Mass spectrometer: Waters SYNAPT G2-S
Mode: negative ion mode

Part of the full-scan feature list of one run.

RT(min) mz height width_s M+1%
1.38 307.002 3.4e2 15 -
1.38 325.012 3.3e2 25 -
1.38 321.058 2.8e2 20 -
1.46 211.046 1.8e3 15 -
1.46 297.976 1.0e3 15 -
1.46 418.103 1.0e3 20 -
1.46 308.081 3.9e2 20 -
1.46 145.930 3.5e2 28 -
1.46 228.029 3.4e2 20 -
1.46 322.905 2.8e2 15 -
1.46 172.991 2.6e2 20 -
1.52 323.034 9.5e2 49 -
1.52 257.075 6.0e2 15 -
1.52 172.060 5.0e2 25 -
1.52 146.024 4.3e2 20 -
1.57 167.034 2.4e3 15 -
1.57 161.045 2.0e3 20 -
1.57 103.040 1.6e3 15 -
1.57 174.955 1.6e3 32 -
1.57 116.928 7.0e2 52 -
1.57 211.022 7.0e2 16 -
1.57 269.062 5.2e2 20 -
1.57 266.024 4.8e2 16 -
1.57 112.016 4.6e2 23 -
1.57 146.961 3.9e2 28 -
1.57 331.964 3.1e2 20 -
1.65 265.030 1.6e3 28 -
1.65 112.986 5.5e2 23 -
1.65 152.071 3.4e2 20 -
1.65 213.036 3.0e2 20 -
1.71 108.045 2.4e3 20 -
1.71 143.034 1.3e3 44 -
1.71 311.035 9.1e2 13 -
1.71 212.053 7.9e2 25 -
1.79 347.055 2.0e3 24 -
1.79 339.028 1.2e3 17 -
1.79 423.070 6.0e2 17 -
1.85 294.062 1.2e3 20 -
1.85 307.044 1.2e3 32 -
1.85 213.086 1.1e3 20 -
1.85 159.065 1.1e3 33 -
1.85 361.072 1.0e3 13 -
1.93 377.101 2.7e3 16 -
1.93 445.089 2.6e3 12 -
1.93 391.117 2.4e3 34 -
1.93 246.041 2.4e3 12 -
1.93 171.029 2.2e3 17 -
1.93 216.032 1.9e3 12 -
1.93 218.011 1.9e3 29 -
1.93 175.060 1.3e3 12 -
1.93 273.057 1.2e3 20 -
1.93 262.072 9.6e2 24 -
1.93 419.110 9.0e2 29 -
1.93 215.053 6.8e2 28 -
1.93 155.034 6.7e2 42 -
1.99 274.983 2.1e3 24 -
1.99 157.013 1.0e3 16 -
1.99 445.126 1.0e3 25 -
1.99 244.026 9.9e2 25 -
1.99 352.061 8.2e2 24 -
2.05 495.104 2.5e3 12 -
2.05 291.014 2.3e3 50 -
2.05 187.060 2.1e3 29 -
2.05 415.080 1.9e3 17 -
2.05 103.003 1.3e3 78 -
2.05 483.103 1.1e3 45 -
2.05 166.050 9.2e2 29 -
2.13 435.084 2.7e3 21 -
2.13 277.035 2.7e3 21 -
2.13 345.114 2.4e3 25 -
2.13 164.034 2.2e3 20 -
2.13 288.050 2.2e3 37 -
2.13 398.103 2.1e3 29 -
2.13 443.112 2.1e3 34 -
2.13 313.089 2.1e3 33 -
2.13 429.131 1.9e3 29 -
2.13 232.027 1.9e3 29 -
2.13 385.071 1.8e3 29 -
2.13 427.079 1.8e3 29 -
2.13 169.049 1.7e3 25 -
2.13 351.065 1.7e3 29 -
2.13 421.107 1.6e3 24 -
2.13 199.060 1.5e3 54 -
2.13 301.124 1.4e3 17 -
2.13 431.111 1.3e3 29 -
2.13 405.133 1.2e3 21 -
2.13 347.039 1.1e3 25 -
2.13 457.126 1.1e3 58 -
2.13 313.052 1.0e3 24 -
2.19 189.075 2.6e3 34 -
2.19 403.117 2.5e3 29 -
2.19 379.059 2.3e3 53 -
2.19 437.100 1.9e3 33 -
2.19 419.149 1.8e3 58 -
2.19 363.161 1.7e3 22 -
2.19 465.095 1.7e3 17 -
2.19 241.069 1.7e3 42 -
2.19 225.074 1.5e3 42 -
2.19 319.045 1.5e3 24 -
2.19 341.141 1.4e3 25 -
2.19 203.091 1.4e3 24 -
2.19 201.075 1.4e3 22 -
2.19 441.095 1.3e3 41 -
2.27 239.054 2.7e3 29 -
2.27 411.086 2.5e3 25 -
2.27 361.051 2.1e3 37 -
2.27 485.119 1.8e3 25 -
2.27 304.082 1.8e3 17 -
2.27 417.169 1.5e3 51 -
2.27 423.123 1.1e3 49 -
2.27 370.109 9.4e2 29 -
2.33 149.060 2.5e3 21 -
2.33 137.060 1.8e3 34 -
2.33 191.034 1.7e3 34 -
2.33 257.099 1.3e3 53 -
2.41 511.099 2.2e3 24 -
2.41 407.090 2.0e3 33 -
2.41 315.013 1.7e3 38 -
2.41 287.146 1.6e3 29 -
2.41 391.154 1.5e3 37 -
2.41 423.085 1.4e3 54 -
2.41 255.085 1.4e3 41 -
2.41 221.043 1.2e3 37 -
2.41 251.053 1.0e3 29 -
2.41 449.100 9.3e2 41 -
2.41 279.084 7.1e2 49 -
2.53 425.101 2.3e3 54 -
2.53 341.029 2.1e3 25 -
2.53 299.019 1.8e3 37 -
2.53 285.130 1.7e3 41 -
2.53 303.050 1.0e3 44 -
2.53 312.997 6.5e2 37 -
2.62 197.080 2.1e3 58 -
2.62 376.228 1.4e3 25 -
2.62 175.038 1.0e3 58 -
2.62 251.090 6.5e2 29 -
2.68 469.161 1.9e3 20 -
2.68 455.147 1.9e3 29 -
2.68 261.041 1.8e3 37 -
2.68 171.065 1.6e3 24 -
2.68 429.205 1.0e3 20 -
2.68 497.120 7.9e2 37 -
2.76 237.073 2.7e3 20 -
2.76 455.112 2.5e3 20 -
2.76 131.035 2.4e3 17 -
2.76 153.091 7.3e2 20 -
2.76 505.124 5.7e2 29 -
2.76 393.170 5.2e2 40 -
2.81 405.169 2.5e3 22 -
2.81 429.042 2.4e3 25 -
2.81 453.131 2.3e3 25 -
2.81 331.099 2.3e3 20 -
2.81 413.137 2.2e3 17 -
2.81 205.049 2.1e3 17 -
2.81 301.035 2.1e3 25 -
2.81 343.044 1.8e3 17 -
2.81 179.070 1.7e3 41 -
2.81 229.016 1.6e3 24 -
2.81 447.084 1.6e3 20 -
2.81 203.070 1.2e3 20 -
2.81 429.168 1.2e3 46 -
2.81 219.063 1.1e3 32 -
2.81 424.120 8.9e2 17 -
2.81 267.085 7.7e2 54 -
2.81 467.147 7.5e2 20 -
2.81 419.184 6.7e2 20 -
2.81 277.067 5.4e2 17 -
2.90 409.106 2.6e3 25 29
2.90 349.145 2.6e3 20 -
2.90 421.164 2.2e3 32 -
2.90 221.079 1.0e3 77 -
2.90 491.108 8.7e2 20 -
2.95 227.127 2.5e3 25 -
2.95 241.106 2.2e3 25 -
2.95 463.115 1.0e3 37 -
2.95 431.088 9.6e2 69 -
2.95 308.114 8.9e2 24 -
2.95 461.194 5.2e2 97 -
3.01 319.045 2.2e3 12 -
3.01 351.065 2.0e3 15 -
3.09 297.004 1.3e3 24 -
3.15 254.992 2.3e3 17 -
3.23 427.154 1.8e3 25 -
3.23 403.190 1.7e3 17 -
3.23 579.159 5.0e2 25 -
3.29 409.106 2.1e3 33 -
3.29 449.099 1.7e3 12 -
3.29 455.147 1.5e3 12 -
3.29 401.174 1.5e3 37 -
3.29 477.127 1.2e3 20 -
3.29 445.200 1.0e3 49 -
3.29 419.091 7.8e2 32 -
3.29 399.141 6.9e2 32 -
3.29 263.087 6.3e2 28 -
3.29 223.095 6.1e2 60 -
3.29 121.029 3.0e2 28 -
3.37 397.145 2.5e3 28 -
3.37 445.164 2.2e3 17 24
3.37 461.136 1.2e3 25 -
3.37 467.144 9.8e2 24 -
